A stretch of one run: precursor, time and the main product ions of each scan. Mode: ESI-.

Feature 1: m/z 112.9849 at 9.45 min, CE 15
(83.9299, 3) (97.9307, 12) (99.9255, 100) (100.1231, 15)

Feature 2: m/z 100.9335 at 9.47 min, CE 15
(68.0588, 46) (68.9545, 100) (80.8790, 43) (84.9380, 41) (87.8977, 27) (91.0546, 34) (97.0815, 34) (98.9076, 39)

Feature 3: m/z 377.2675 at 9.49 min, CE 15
(99.9280, 13) (100.9333, 14) (115.9208, 35) (116.9278, 21) (150.9164, 40) (152.0335, 20) (166.0064, 22) (167.0033, 19) (186.1033, 19) (196.8703, 11) (200.8467, 18) (220.7421, 13) (238.8340, 100) (239.0866, 12) (269.1869, 16) (295.2467, 33) (299.2567, 21) (308.7445, 13) (309.1484, 12) (358.2740, 14) (358.7987, 14) (359.2535, 36)

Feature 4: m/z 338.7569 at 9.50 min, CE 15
(99.9263, 8) (100.9324, 18) (116.9296, 31) (117.9286, 11) (119.0510, 8) (132.0583, 7) (138.9095, 7) (183.0109, 100) (184.0143, 15) (185.0103, 9) (192.9856, 5) (199.8500, 56) (200.8487, 13) (206.8982, 8) (238.8332, 32) (239.0660, 13) (242.0039, 9) (285.0153, 6) (294.9285, 5) (297.1475, 5) (317.1213, 6) (338.7604, 9)

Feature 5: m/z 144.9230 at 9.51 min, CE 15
(58.4860, 51) (78.8156, 42) (97.0018, 14) (99.9244, 51) (100.5720, 14) (100.9348, 100) (138.5252, 13)

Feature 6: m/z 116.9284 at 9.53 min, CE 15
(55.0457, 3) (57.9270, 3) (58.9574, 4) (67.0731, 3) (78.0439, 4) (81.0738, 3) (96.9440, 7) (99.9258, 100) (100.1231, 6) (100.9260, 13) (101.9253, 12) (101.9536, 7) (102.9467, 2) (103.0625, 5) (104.9890, 3) (109.0436, 4) (115.1259, 3) (116.9288, 57)

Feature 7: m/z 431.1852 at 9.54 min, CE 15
(117.9275, 4) (143.8984, 12) (144.9042, 18) (145.1819, 5) (145.9069, 8) (159.8922, 29) (160.8910, 6) (160.9005, 34) (161.8978, 4) (161.9071, 5) (162.8976, 5) (162.9160, 14) (177.9026, 6) (178.9115, 8) (179.8998, 4) (187.9224, 14) (188.9245, 4) (201.9351, 4) (413.1756, 9) (414.1795, 8) (414.1911, 7) (431.1859, 100)

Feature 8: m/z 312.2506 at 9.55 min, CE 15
(99.9268, 58) (100.9332, 100) (101.9351, 22) (115.9214, 58) (116.9283, 76) (117.9276, 22) (128.8968, 32) (145.9227, 45) (159.8916, 37) (183.0090, 22) (185.0360, 45) (197.8525, 25) (200.8566, 65) (205.1609, 18) (212.9678, 22) (238.8351, 21) (240.0452, 21) (240.8340, 30) (255.2311, 47) (267.2354, 31) (269.2086, 19) (297.2382, 20)

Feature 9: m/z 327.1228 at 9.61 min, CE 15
(83.9321, 4) (84.9385, 3) (99.9264, 25) (100.9264, 6) (100.9339, 11) (101.9367, 3) (116.9283, 100) (117.9286, 14) (118.9282, 3) (219.8949, 2) (265.1217, 8) (266.1247, 3) (281.2482, 3) (283.1342, 16) (284.1360, 9) (295.2382, 2) (299.2559, 21) (300.2580, 7) (303.2765, 2) (327.1225, 57)

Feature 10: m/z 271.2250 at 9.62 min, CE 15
(78.9299, 3) (115.9206, 4) (116.9285, 25) (117.9306, 5) (126.1110, 5) (127.0273, 3) (133.8962, 6) (138.9117, 5) (195.1762, 5) (199.8466, 5) (206.8976, 5) (210.0159, 8) (212.2549, 7) (223.2007, 4) (223.2104, 4) (225.2201, 100) (225.7456, 4) (226.2264, 13) (229.0302, 7) (237.8603, 5) (265.0970, 22) (271.2235, 55)

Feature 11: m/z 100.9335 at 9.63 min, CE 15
(84.0666, 40) (100.9324, 100) (100.9363, 17)

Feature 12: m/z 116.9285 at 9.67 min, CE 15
(50.8997, 4) (55.9635, 4) (68.0371, 3) (71.0220, 3) (73.9432, 4) (80.0052, 7) (81.0536, 4) (94.9057, 4) (99.8630, 3) (99.9258, 100) (100.1030, 3) (100.1152, 2) (100.1297, 3) (100.9255, 24) (100.9297, 4) (100.9900, 2) (101.9208, 3) (101.9589, 3) (108.9248, 3) (111.8625, 3) (114.9371, 2) (116.9281, 53)

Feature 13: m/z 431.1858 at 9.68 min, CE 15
(99.9264, 4) (143.8973, 7) (144.9002, 6) (144.9057, 20) (159.8877, 7) (159.8922, 28) (160.9009, 23) (161.9013, 8) (161.9091, 8) (162.9173, 13) (177.9010, 7) (187.9223, 11) (201.9387, 6) (202.9496, 5) (215.9557, 6) (232.8286, 6) (254.8088, 4) (289.1390, 5) (333.2764, 6) (413.1774, 9) (414.1841, 8) (431.1857, 100)

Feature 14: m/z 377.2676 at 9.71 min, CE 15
(99.9279, 16) (100.9329, 49) (115.9201, 12) (116.9306, 43) (189.9327, 20) (196.8677, 9) (209.0643, 11) (222.8415, 12) (236.8357, 9) (238.8336, 100) (239.8340, 57) (240.8371, 7) (251.2375, 8) (264.8535, 7) (265.0031, 16) (265.2429, 9) (298.1166, 13) (309.1461, 7) (309.2392, 13) (311.1661, 9) (336.8662, 7)

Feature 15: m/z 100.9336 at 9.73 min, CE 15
(52.9388, 21) (56.9560, 100) (58.0311, 21) (61.9719, 28) (65.9650, 25) (70.0811, 18) (75.9826, 14) (79.9092, 29) (81.0447, 29) (81.0929, 29) (82.9693, 15) (83.9300, 56) (84.9306, 15)

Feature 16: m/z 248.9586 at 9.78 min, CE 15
(116.9268, 59) (117.0619, 100) (204.9708, 83) (233.0884, 59)

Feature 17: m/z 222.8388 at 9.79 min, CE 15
(99.9262, 100) (199.8555, 51) (200.8475, 30) (201.8482, 49) (222.8375, 43)

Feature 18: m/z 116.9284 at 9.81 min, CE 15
(65.0785, 7) (80.9453, 5) (82.0882, 7) (91.9003, 4) (97.9153, 6) (99.9262, 100) (99.9613, 7) (100.9253, 11) (100.9298, 6) (101.9264, 5) (101.9311, 3) (103.0293, 4) (108.9252, 7) (109.9136, 11) (109.9175, 3) (111.9332, 5) (116.9286, 48)

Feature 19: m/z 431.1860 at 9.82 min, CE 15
(99.9260, 6) (100.9347, 4) (116.9296, 6) (128.9108, 6) (143.8969, 9) (144.9054, 26) (146.9231, 12) (159.8928, 38) (160.9001, 46) (162.8977, 4) (162.9197, 12) (163.9146, 5) (177.9032, 14) (187.9219, 17) (188.9208, 5) (201.9379, 4) (395.1617, 6) (395.1726, 6) (413.1766, 12) (414.1740, 6) (416.1687, 4) (431.1860, 100)

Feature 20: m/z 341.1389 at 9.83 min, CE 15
(97.0065, 13) (115.9232, 26) (120.0531, 12) (134.9222, 13) (138.9103, 100) (154.0968, 24) (160.8935, 13) (162.9122, 11) (183.0080, 44) (185.0062, 10) (198.9033, 18) (199.0652, 18) (204.9027, 11) (206.8928, 43) (215.0106, 22) (221.8764, 15) (236.9942, 27) (269.1544, 30) (277.2457, 28) (279.1410, 12) (297.2419, 69) (299.2544, 11)

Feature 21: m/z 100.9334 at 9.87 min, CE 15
(66.8847, 80) (73.0165, 30) (81.9683, 33) (83.9316, 63) (85.0820, 82) (87.8662, 26) (89.1083, 43) (94.1111, 43) (100.9329, 100)

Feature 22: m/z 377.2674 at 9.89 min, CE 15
(52.0080, 17) (99.9274, 73) (100.9339, 43) (115.9218, 34) (116.9202, 27) (116.9292, 26) (134.0388, 23) (149.0442, 30) (196.8680, 24) (199.8504, 28) (200.8584, 17) (238.8334, 100) (239.0112, 16) (239.8355, 15) (240.8334, 73) (250.0725, 13) (309.1908, 34) (311.1643, 38) (313.2495, 19) (313.2744, 17) (336.7750, 13) (359.9721, 56)

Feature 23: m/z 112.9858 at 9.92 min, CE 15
(82.9346, 6) (94.4462, 7) (94.5294, 5) (99.9257, 100) (100.0637, 8) (100.3497, 4) (100.5907, 4)

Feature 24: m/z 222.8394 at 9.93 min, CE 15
(99.9262, 35) (100.9298, 20) (115.8842, 20) (143.8964, 24) (154.9473, 23) (199.8497, 100) (201.0566, 33)

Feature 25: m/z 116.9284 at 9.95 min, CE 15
(55.0760, 5) (57.9911, 2) (60.9079, 2) (60.9931, 4) (61.0485, 4) (67.9233, 3) (71.0128, 4) (76.9317, 5) (76.9883, 2) (84.0558, 4) (87.9699, 3) (88.8719, 3) (99.9260, 100) (100.9254, 16) (101.9260, 5) (107.9078, 4) (108.0190, 9) (111.1511, 4) (116.9282, 29)

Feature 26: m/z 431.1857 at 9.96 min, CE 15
(100.9239, 4) (100.9342, 15) (143.8976, 13) (144.9056, 30) (145.9047, 6) (146.9190, 5) (159.8918, 38) (160.8922, 4) (160.9007, 34) (161.9034, 7) (161.9105, 5) (162.9086, 7) (162.9157, 17) (187.9225, 20) (188.9217, 6) (238.8358, 6) (245.9835, 5) (383.3628, 16) (395.1645, 5) (413.1792, 7) (414.1819, 4) (431.1859, 100)

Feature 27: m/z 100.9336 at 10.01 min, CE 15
(56.9775, 82) (58.9974, 16) (60.9396, 23) (72.0195, 35) (76.9988, 31) (79.0066, 24) (80.9998, 43) (84.0056, 72) (85.0972, 18) (85.9757, 39) (87.9934, 16) (90.9122, 20) (91.8971, 18) (95.9021, 16) (99.1042, 21) (100.9348, 100)

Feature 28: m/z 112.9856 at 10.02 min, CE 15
(97.9326, 42) (99.9259, 100) (100.1406, 12)

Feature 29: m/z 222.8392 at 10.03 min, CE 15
(99.9265, 88) (99.9535, 58) (131.0477, 100) (154.8814, 64) (159.9235, 45) (199.8448, 70) (199.8533, 67) (200.8471, 58) (222.8383, 82)

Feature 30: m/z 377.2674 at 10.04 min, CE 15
(99.0106, 26) (99.9251, 12) (100.9338, 35) (115.9208, 31) (116.9266, 66) (117.0809, 14) (118.9276, 25) (134.0336, 17) (142.8963, 21) (181.0504, 20) (196.8689, 18) (216.8571, 15) (223.0372, 18) (238.8354, 100) (239.8401, 15) (240.8393, 32) (243.1896, 19) (246.1235, 22) (252.8126, 14) (254.8121, 35) (278.7757, 21) (310.8381, 53)

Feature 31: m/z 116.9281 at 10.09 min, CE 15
(52.9303, 6) (55.0141, 3) (57.9277, 6) (67.9934, 3) (69.0553, 7) (84.9317, 4) (92.1156, 3) (99.9256, 100) (100.1098, 5) (100.1238, 4) (101.9248, 6) (111.0411, 9) (115.0260, 4) (116.9285, 54)

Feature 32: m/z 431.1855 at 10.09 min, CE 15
(100.9326, 10) (114.0990, 4) (138.9103, 4) (143.8977, 21) (144.9046, 19) (159.8924, 37) (160.8989, 59) (161.8975, 7) (161.9071, 26) (162.8959, 4) (162.9148, 16) (163.9013, 4) (164.9133, 4) (177.9035, 8) (187.9235, 15) (188.9223, 4) (201.9387, 4) (238.8345, 6) (395.1661, 5) (413.1732, 11) (414.1825, 7) (431.1852, 100)

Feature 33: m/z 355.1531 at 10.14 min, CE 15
(84.9385, 3) (99.9256, 11) (100.9336, 8) (116.9281, 63) (117.9280, 9) (118.9270, 2) (225.2208, 4) (226.2256, 2) (293.1551, 6) (294.1562, 2) (311.1647, 15) (312.1670, 6) (337.1433, 4) (355.1536, 100)

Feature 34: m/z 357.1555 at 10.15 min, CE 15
(100.9333, 11) (116.9285, 87) (117.9277, 56) (118.9262, 25) (118.9305, 16) (139.9101, 9) (198.1255, 14) (200.0328, 9) (206.8948, 15) (217.1097, 17) (225.2248, 15) (226.2294, 10) (288.8791, 10) (295.1647, 11) (311.1457, 17) (311.1692, 10) (312.1668, 64) (331.2428, 9) (332.7844, 10) (341.0464, 13) (342.8860, 9) (357.1548, 100)

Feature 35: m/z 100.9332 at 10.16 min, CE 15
(54.8097, 48) (83.9304, 24) (85.8259, 16) (87.5675, 100)

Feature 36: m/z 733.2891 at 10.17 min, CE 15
(116.9296, 82) (206.8979, 50) (238.8371, 30) (238.9362, 35) (240.9209, 44) (248.9557, 61) (275.8846, 64) (279.0116, 30) (284.7747, 88) (296.8685, 56) (322.7978, 53) (354.6557, 39) (355.1514, 53) (356.1588, 100) (364.1849, 33) (503.2169, 39) (504.8220, 48) (512.9064, 39) (516.6223, 70) (517.0728, 36) (542.4745, 33) (733.2820, 55)

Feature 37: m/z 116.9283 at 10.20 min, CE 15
(50.9945, 7) (57.0154, 9) (57.9951, 6) (65.9780, 16) (70.9796, 5) (74.9198, 13) (81.9593, 6) (85.0486, 5) (86.8628, 26) (91.9245, 5) (99.9258, 100) (100.9241, 28) (108.8793, 8) (116.9277, 24)

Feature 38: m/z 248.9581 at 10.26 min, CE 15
(125.8995, 91) (207.0990, 100) (216.9723, 35) (247.1310, 57)

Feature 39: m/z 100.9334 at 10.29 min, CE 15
(99.9264, 82) (99.9300, 100) (100.9332, 91) (100.9602, 49)

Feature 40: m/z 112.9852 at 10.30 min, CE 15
(64.2889, 9) (99.9261, 100) (100.3929, 7)

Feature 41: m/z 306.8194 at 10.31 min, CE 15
(66.9994, 5) (79.9558, 6) (97.0351, 6) (99.9264, 40) (100.9251, 16) (101.9343, 6) (115.9200, 33) (116.1429, 9) (116.9266, 6) (117.9908, 7) (168.0661, 9) (180.0006, 5) (199.1696, 23) (200.1705, 6) (207.7828, 6) (219.1043, 25) (238.0126, 7) (238.8320, 100) (239.0729, 6) (239.1794, 6) (239.8353, 38) (251.0829, 10)

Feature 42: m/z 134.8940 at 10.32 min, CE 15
(99.9256, 100) (134.8939, 84)

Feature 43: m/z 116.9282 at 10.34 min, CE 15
(50.9122, 4) (51.9492, 4) (65.9232, 9) (72.9892, 4) (84.9306, 3) (94.0257, 5) (99.9258, 100) (100.0051, 4) (100.9257, 25) (101.9203, 7) (101.9246, 7) (104.0576, 4) (104.9492, 7) (108.1164, 6) (114.9520, 7) (116.9279, 14) (116.9312, 4)

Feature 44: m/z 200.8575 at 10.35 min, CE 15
(99.9259, 100) (133.0308, 23) (200.8571, 17)

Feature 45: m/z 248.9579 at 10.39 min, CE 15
(84.2677, 46) (107.9439, 53) (170.0073, 54) (182.0446, 26) (182.6893, 75) (186.4618, 26) (219.3895, 100) (232.3883, 26)

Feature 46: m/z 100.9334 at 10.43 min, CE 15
(83.9318, 23) (100.9335, 100)

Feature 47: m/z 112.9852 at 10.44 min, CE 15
(99.9266, 100) (100.2061, 15) (104.5903, 12)

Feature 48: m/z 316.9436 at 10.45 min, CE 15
(112.9848, 100) (113.9861, 47) (115.0591, 28) (116.9215, 39) (138.8935, 33) (159.9699, 48) (192.0205, 61) (216.9880, 35) (225.2215, 60) (230.8965, 30) (232.8490, 41) (258.8429, 65) (299.7951, 35) (300.8289, 28)

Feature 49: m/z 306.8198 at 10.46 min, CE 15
(79.9663, 8) (89.0256, 4) (96.9584, 12) (98.0248, 5) (99.9266, 23) (100.9365, 10) (119.0499, 6) (154.8817, 11) (156.9855, 6) (183.0091, 10) (183.0140, 18) (199.1710, 100) (199.8462, 5) (199.8868, 4) (222.8375, 7) (238.8285, 32) (238.8345, 32) (238.8416, 8) (239.8400, 4) (256.0525, 6) (260.1388, 20) (279.1073, 8)

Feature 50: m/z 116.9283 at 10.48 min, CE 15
(56.9592, 13) (60.9900, 8) (84.0680, 12) (86.0148, 7) (86.0253, 11) (90.1121, 6) (92.0501, 10) (99.9257, 100) (100.1158, 6) (100.9264, 38) (113.0190, 6) (116.9251, 16) (116.9292, 9)

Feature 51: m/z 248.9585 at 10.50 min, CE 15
(61.1263, 72) (116.9282, 67) (138.9078, 72) (139.9324, 100)

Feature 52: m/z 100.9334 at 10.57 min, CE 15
(83.9320, 55) (84.9338, 100) (100.9341, 75)

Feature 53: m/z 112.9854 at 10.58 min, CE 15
(99.9241, 100) (99.9282, 45) (100.1642, 33)

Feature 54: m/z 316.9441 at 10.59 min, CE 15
(97.9301, 48) (112.9857, 100) (116.9295, 98) (134.8949, 37) (191.9641, 37) (200.8559, 35) (278.1027, 48)

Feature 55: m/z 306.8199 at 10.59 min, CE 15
(96.9592, 10) (97.9302, 11) (115.9216, 19) (116.9270, 14) (145.0624, 7) (148.9591, 10) (159.8914, 20) (160.8683, 6) (164.8936, 11) (191.8554, 14) (192.0751, 8) (199.1680, 100) (205.1544, 6) (209.0280, 6) (212.0438, 11) (238.8360, 76) (239.2660, 8) (256.8631, 8) (266.0934, 8) (279.9924, 10) (280.1100, 7) (282.1178, 10)

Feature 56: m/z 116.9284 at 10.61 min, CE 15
(57.0519, 22) (73.9534, 5) (89.0591, 7) (97.9439, 6) (99.9266, 100) (100.1142, 7) (108.8927, 5) (114.0463, 5) (116.9274, 25)

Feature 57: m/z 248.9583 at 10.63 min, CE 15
(99.9836, 67) (104.3638, 58) (123.4117, 100) (135.9910, 74) (186.9967, 62)

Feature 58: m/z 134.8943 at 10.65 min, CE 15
(135.0799, 100)

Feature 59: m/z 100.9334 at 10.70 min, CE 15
(83.9304, 100) (99.1346, 25)

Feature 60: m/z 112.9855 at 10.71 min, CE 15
(73.0634, 19) (92.5009, 52) (99.9280, 100)

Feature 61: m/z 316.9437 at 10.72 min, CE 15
(112.9861, 100) (116.9283, 33) (145.0372, 32) (168.0354, 22) (223.0778, 21) (270.2519, 24) (296.0291, 31) (298.7955, 26)

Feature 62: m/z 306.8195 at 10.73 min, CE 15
(89.0104, 5) (96.9598, 9) (98.9387, 7) (102.9559, 8) (115.9187, 9) (116.9215, 4) (177.0010, 12) (184.9400, 4) (197.0283, 6) (199.1683, 100) (199.8516, 5) (200.1737, 6) (201.1727, 3) (220.9479, 7) (238.8339, 13) (239.8336, 13) (240.8325, 5) (269.0107, 10)

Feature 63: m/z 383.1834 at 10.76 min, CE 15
(99.9256, 10) (100.9322, 3) (112.9847, 3) (114.9341, 2) (116.9284, 60) (117.9287, 2) (118.9266, 2) (128.9571, 2) (146.8974, 2) (153.0074, 2) (183.0118, 1) (286.8403, 2) (286.9101, 3) (287.7490, 1) (313.0836, 3) (319.1687, 3) (321.1862, 6) (322.1900, 1) (339.1952, 18) (340.1968, 3) (369.1388, 5) (383.1847, 100)

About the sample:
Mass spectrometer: Waters SYNAPT G2-S
